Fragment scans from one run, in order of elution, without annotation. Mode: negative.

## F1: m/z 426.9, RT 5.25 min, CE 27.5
163.0 = 4%
319.2 = 100%
320.2 = 31%
321.3 = 12%
327.3 = 3%
361.1 = 2%
363.3 = 5%
364.3 = 3%
365.5 = 3%
369.1 = 2%
371.4 = 2%
379.5 = 2%
382.5 = 6%
383.4 = 4%
394.1 = 5%
399.4 = 3%
407.5 = 9%
408.3 = 6%
409.5 = 4%

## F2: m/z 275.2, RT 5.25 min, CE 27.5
177.2 = 13%
231.2 = 100%
257.2 = 7%

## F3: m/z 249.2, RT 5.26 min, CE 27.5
151.1 = 5%
205.1 = 100%
231.2 = 7%

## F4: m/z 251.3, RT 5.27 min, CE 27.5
182.2 = 4%
206.2 = 5%
207.2 = 3%
215.2 = 3%
231.1 = 6%
233.1 = 100%
234.2 = 20%
251.1 = 11%

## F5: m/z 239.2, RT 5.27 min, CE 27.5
83.1 = 1%
221.2 = 14%
222.3 = 2%
239.2 = 100%

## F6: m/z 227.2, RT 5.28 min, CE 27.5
153.2 = 1%
209.1 = 2%
227.1 = 100%

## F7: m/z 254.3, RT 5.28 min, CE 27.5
145.1 = 1%
183.0 = 1%
197.1 = 33%
209.3 = 9%
210.9 = 14%
227.2 = 2%
231.2 = 2%
233.3 = 17%
234.5 = 31%
235.4 = 9%
254.3 = 100%

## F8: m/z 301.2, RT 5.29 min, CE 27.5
203.1 = 5%
257.2 = 100%
283.1 = 3%

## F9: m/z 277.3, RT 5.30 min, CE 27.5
179.2 = 4%
205.2 = 2%
233.1 = 100%
234.3 = 3%
257.2 = 6%
259.1 = 33%
260.2 = 3%
275.2 = 7%

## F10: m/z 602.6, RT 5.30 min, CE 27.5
203.1 = 10%
223.3 = 3%
257.3 = 34%
277.3 = 68%
278.3 = 4%
301.3 = 100%
302.4 = 3%
323.5 = 4%
481.4 = 2%
533.3 = 4%
545.6 = 5%
565.5 = 4%
588.2 = 4%

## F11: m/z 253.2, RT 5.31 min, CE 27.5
81.1 = 1%
82.9 = 1%
97.1 = 1%
235.2 = 19%
235.9 = 1%
238.9 = 1%
253.2 = 100%

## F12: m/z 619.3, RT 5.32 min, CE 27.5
222.9 = 6%
241.0 = 40%
259.2 = 15%
260.3 = 2%
303.2 = 100%
304.3 = 20%
315.0 = 52%
316.1 = 3%
333.0 = 4%
439.2 = 76%
440.3 = 14%

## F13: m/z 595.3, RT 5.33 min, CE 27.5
223.0 = 7%
241.0 = 41%
242.0 = 3%
279.2 = 100%
280.2 = 16%
315.0 = 47%
316.0 = 3%
333.1 = 2%
415.2 = 69%
416.3 = 13%
433.3 = 3%

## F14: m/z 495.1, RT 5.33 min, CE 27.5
193.0 = 97%
405.5 = 89%
466.5 = 100%
480.4 = 93%

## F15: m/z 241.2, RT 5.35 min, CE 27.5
223.3 = 6%
224.2 = 2%
241.2 = 100%

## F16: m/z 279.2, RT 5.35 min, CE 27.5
243.3 = 3%
259.2 = 5%
261.2 = 100%
262.2 = 3%
279.3 = 4%

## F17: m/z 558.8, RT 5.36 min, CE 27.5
241.1 = 19%
279.2 = 26%
280.4 = 19%
285.2 = 100%
291.3 = 18%
297.8 = 13%
329.2 = 66%
330.5 = 44%
331.3 = 18%
427.4 = 69%
485.5 = 11%
509.6 = 23%
529.6 = 34%
539.9 = 87%

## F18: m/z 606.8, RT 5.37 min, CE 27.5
259.3 = 15%
260.3 = 3%
279.3 = 46%
280.3 = 7%
303.2 = 100%
304.3 = 27%

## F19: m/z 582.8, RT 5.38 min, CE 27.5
206.9 = 4%
224.9 = 3%
241.0 = 2%
279.2 = 100%
280.2 = 10%
281.4 = 4%
299.0 = 6%
403.4 = 3%

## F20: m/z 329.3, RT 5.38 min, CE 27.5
231.3 = 5%
285.3 = 100%
311.2 = 3%

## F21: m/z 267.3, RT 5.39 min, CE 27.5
81.2 = 2%
83.1 = 4%
181.4 = 2%
247.0 = 5%
249.2 = 92%
250.3 = 14%
267.2 = 100%

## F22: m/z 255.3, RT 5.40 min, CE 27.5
237.2 = 9%
238.3 = 1%
255.2 = 100%

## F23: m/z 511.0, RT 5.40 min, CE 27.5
153.0 = 9%
227.0 = 13%
244.9 = 4%
256.4 = 4%
281.3 = 100%
282.3 = 85%
283.3 = 6%

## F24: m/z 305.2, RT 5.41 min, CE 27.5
205.0 = 2%
207.2 = 5%
261.2 = 100%
262.4 = 4%
285.2 = 7%
287.2 = 32%
288.3 = 4%
303.3 = 4%

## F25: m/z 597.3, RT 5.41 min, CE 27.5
223.0 = 3%
240.9 = 37%
281.2 = 100%
282.3 = 14%
315.1 = 42%
316.1 = 2%
417.2 = 61%
418.3 = 11%
435.4 = 3%

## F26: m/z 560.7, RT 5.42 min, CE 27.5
253.1 = 10%
255.3 = 69%
256.4 = 34%
270.8 = 20%
278.0 = 12%
279.4 = 29%
281.2 = 100%
282.5 = 8%
296.0 = 5%
330.2 = 9%
374.4 = 21%
418.4 = 8%
427.5 = 64%
449.4 = 8%
458.3 = 15%
459.3 = 22%
473.3 = 17%
515.4 = 23%
516.4 = 25%
517.6 = 19%
518.8 = 19%
533.0 = 8%

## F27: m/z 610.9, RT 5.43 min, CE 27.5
281.3 = 66%
282.4 = 9%
305.3 = 100%
306.4 = 15%
520.3 = 13%
521.3 = 2%
592.4 = 4%
610.6 = 4%

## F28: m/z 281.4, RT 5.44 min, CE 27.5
111.0 = 1%
261.3 = 1%
263.3 = 19%
264.3 = 2%
281.4 = 100%

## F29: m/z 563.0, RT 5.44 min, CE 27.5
255.2 = 58%
256.3 = 14%
257.3 = 33%
269.1 = 19%
281.5 = 15%
282.1 = 22%
314.4 = 65%
436.4 = 20%
449.3 = 36%
458.4 = 31%
478.4 = 20%
482.7 = 88%
487.9 = 22%
490.5 = 22%
500.1 = 100%
501.2 = 97%
519.5 = 39%
520.6 = 28%
532.2 = 85%
532.9 = 20%
546.0 = 51%
548.0 = 94%

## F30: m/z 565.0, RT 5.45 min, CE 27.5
280.8 = 3%
281.5 = 100%
282.3 = 66%

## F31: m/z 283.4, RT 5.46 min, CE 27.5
96.9 = 2%
246.4 = 3%
264.3 = 100%
265.2 = 10%
283.3 = 30%

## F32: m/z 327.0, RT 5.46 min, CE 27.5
182.9 = 24%
183.9 = 22%
185.0 = 13%
186.2 = 3%
191.2 = 11%
229.2 = 4%
262.4 = 3%
269.3 = 3%
281.2 = 24%
282.3 = 6%
283.3 = 100%
309.2 = 10%
310.1 = 2%
311.3 = 3%
323.4 = 3%

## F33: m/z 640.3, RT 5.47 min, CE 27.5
281.3 = 6%
478.3 = 100%
479.3 = 21%
550.3 = 5%

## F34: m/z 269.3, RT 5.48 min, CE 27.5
224.4 = 8%
241.1 = 3%
251.2 = 46%
252.3 = 17%
269.2 = 100%

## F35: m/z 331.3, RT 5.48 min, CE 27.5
233.3 = 15%
287.3 = 100%
288.4 = 13%
313.3 = 22%
314.4 = 4%

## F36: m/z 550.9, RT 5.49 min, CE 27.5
280.2 = 15%
281.3 = 100%
282.3 = 8%
310.7 = 8%
326.2 = 11%
331.5 = 7%
337.2 = 7%
440.5 = 9%
461.4 = 10%
462.4 = 8%
463.8 = 6%
475.2 = 5%
478.3 = 68%
479.4 = 28%
505.4 = 5%
506.8 = 9%
517.7 = 22%
518.5 = 9%
520.2 = 12%
520.9 = 11%
532.0 = 29%
533.5 = 30%

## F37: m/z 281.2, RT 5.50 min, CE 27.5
111.0 = 2%
112.2 = 4%
225.2 = 4%
261.6 = 4%
263.1 = 100%
264.3 = 33%
281.3 = 83%

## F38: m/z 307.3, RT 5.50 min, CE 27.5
95.3 = 2%
136.1 = 2%
155.3 = 2%
196.6 = 4%
209.4 = 7%
210.4 = 3%
262.4 = 4%
287.3 = 6%
289.3 = 100%
290.3 = 19%
304.1 = 9%
305.2 = 2%

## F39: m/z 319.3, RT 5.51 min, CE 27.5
221.2 = 4%
275.3 = 100%
276.4 = 8%
299.3 = 4%
301.2 = 35%
302.4 = 8%
303.2 = 3%
317.3 = 6%

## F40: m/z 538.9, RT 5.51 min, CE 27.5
182.2 = 10%
207.3 = 19%
294.2 = 11%
310.3 = 35%
311.3 = 68%
312.4 = 47%
336.3 = 31%
337.3 = 100%
352.5 = 12%
353.3 = 14%
405.1 = 51%
450.5 = 27%
451.3 = 14%
463.3 = 9%
489.4 = 21%
505.3 = 26%
506.7 = 32%
507.6 = 62%
508.6 = 24%
519.4 = 17%
521.5 = 26%
523.6 = 9%

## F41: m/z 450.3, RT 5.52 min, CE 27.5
253.2 = 100%
254.2 = 14%

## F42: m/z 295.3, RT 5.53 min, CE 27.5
96.9 = 2%
177.2 = 14%
203.2 = 4%
223.2 = 4%
275.3 = 3%
277.2 = 100%
278.3 = 21%
280.3 = 3%
295.4 = 25%

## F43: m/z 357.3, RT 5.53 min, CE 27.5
259.2 = 12%
279.3 = 11%
313.3 = 100%
314.4 = 11%
339.3 = 9%
340.4 = 2%

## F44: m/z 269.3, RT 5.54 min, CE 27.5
121.3 = 1%
171.4 = 2%
197.1 = 1%
211.0 = 1%
221.3 = 1%
223.9 = 1%
238.8 = 1%
250.3 = 3%
251.3 = 38%
252.3 = 6%
269.2 = 100%

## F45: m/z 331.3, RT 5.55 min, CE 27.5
313.3 = 100%
314.3 = 23%
331.3 = 4%

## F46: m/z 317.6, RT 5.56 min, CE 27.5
285.4 = 3%
297.6 = 23%
298.4 = 100%

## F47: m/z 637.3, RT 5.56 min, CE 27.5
295.2 = 83%
296.2 = 24%
317.5 = 21%
318.6 = 100%
319.6 = 9%
331.3 = 3%
417.2 = 5%
505.3 = 32%
506.5 = 16%
575.7 = 3%
577.9 = 2%
593.0 = 2%
614.3 = 6%
617.7 = 2%
618.7 = 3%
637.4 = 6%

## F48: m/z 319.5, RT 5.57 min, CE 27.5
298.5 = 100%
299.4 = 13%

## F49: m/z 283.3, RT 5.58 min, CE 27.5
265.3 = 46%
266.3 = 10%
283.3 = 100%

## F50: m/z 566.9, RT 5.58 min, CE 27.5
294.1 = 15%
310.7 = 33%
311.4 = 41%
313.2 = 33%
336.5 = 51%
337.6 = 25%
339.5 = 65%
352.2 = 15%
355.4 = 14%
364.5 = 32%
365.6 = 40%
477.4 = 40%
493.2 = 14%
517.7 = 19%
518.8 = 22%
519.5 = 23%
521.6 = 17%
534.5 = 81%
535.6 = 48%
548.5 = 32%
549.4 = 100%
550.5 = 17%

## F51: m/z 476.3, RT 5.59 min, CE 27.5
279.3 = 100%
280.3 = 14%

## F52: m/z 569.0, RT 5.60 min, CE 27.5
283.4 = 100%
284.4 = 69%

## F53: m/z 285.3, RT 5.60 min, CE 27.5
253.4 = 2%
266.2 = 100%
267.3 = 10%
285.2 = 13%

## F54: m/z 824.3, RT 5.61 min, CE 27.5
301.2 = 7%
526.2 = 100%

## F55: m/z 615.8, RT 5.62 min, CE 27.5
283.3 = 100%

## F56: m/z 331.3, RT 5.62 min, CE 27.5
313.2 = 100%
314.3 = 25%
331.2 = 4%

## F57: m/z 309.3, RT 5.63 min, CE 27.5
127.2 = 4%
155.3 = 4%
191.2 = 14%
225.1 = 12%
265.3 = 4%
273.0 = 5%
276.3 = 2%
281.1 = 5%
289.4 = 2%
291.4 = 100%
292.4 = 42%
295.0 = 2%
309.5 = 40%

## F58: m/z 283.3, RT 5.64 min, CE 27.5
87.1 = 1%
134.7 = 2%
189.3 = 2%
220.9 = 2%
263.5 = 1%
265.2 = 61%
266.3 = 33%
267.1 = 3%
283.3 = 100%

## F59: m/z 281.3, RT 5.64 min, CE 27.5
83.1 = 3%
97.0 = 4%
150.1 = 6%
157.2 = 2%
168.0 = 3%
181.4 = 3%
183.0 = 5%
198.3 = 3%
200.3 = 4%
209.4 = 2%
225.1 = 3%
238.4 = 5%
240.3 = 2%
245.2 = 6%
251.0 = 9%
260.3 = 7%
261.5 = 13%
262.3 = 32%
263.2 = 100%
264.3 = 28%
281.4 = 90%

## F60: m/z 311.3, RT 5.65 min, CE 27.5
111.2 = 2%
156.0 = 3%
174.2 = 12%
183.2 = 32%
184.2 = 3%
197.2 = 3%
198.2 = 3%
236.5 = 2%
237.4 = 9%
278.2 = 13%
292.3 = 100%
293.3 = 24%
294.2 = 8%
294.8 = 5%
295.4 = 4%
311.1 = 20%

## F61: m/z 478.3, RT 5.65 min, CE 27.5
281.2 = 100%

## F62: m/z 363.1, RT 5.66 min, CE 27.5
271.2 = 100%
289.1 = 59%

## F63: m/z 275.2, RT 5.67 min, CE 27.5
177.1 = 13%
231.2 = 100%
257.2 = 9%

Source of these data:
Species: Rattus norvegicus
Mass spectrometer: Thermo Q Exactive Orbitrap
Preparation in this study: Brain hemisphere flash frozen in liquid nitrogen; reversed phase ACE Excel 2 C18-PFP column (100 x 2.1 mm, 2 um); Thermo Q Exactive Orbitrap, positive and negative modes.
Material: brain tissue
Method: negative mode, reversed phase C18-PFP
Sample: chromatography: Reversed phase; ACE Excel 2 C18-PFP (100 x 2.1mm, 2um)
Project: Cocaine administration and withdrawal
Repository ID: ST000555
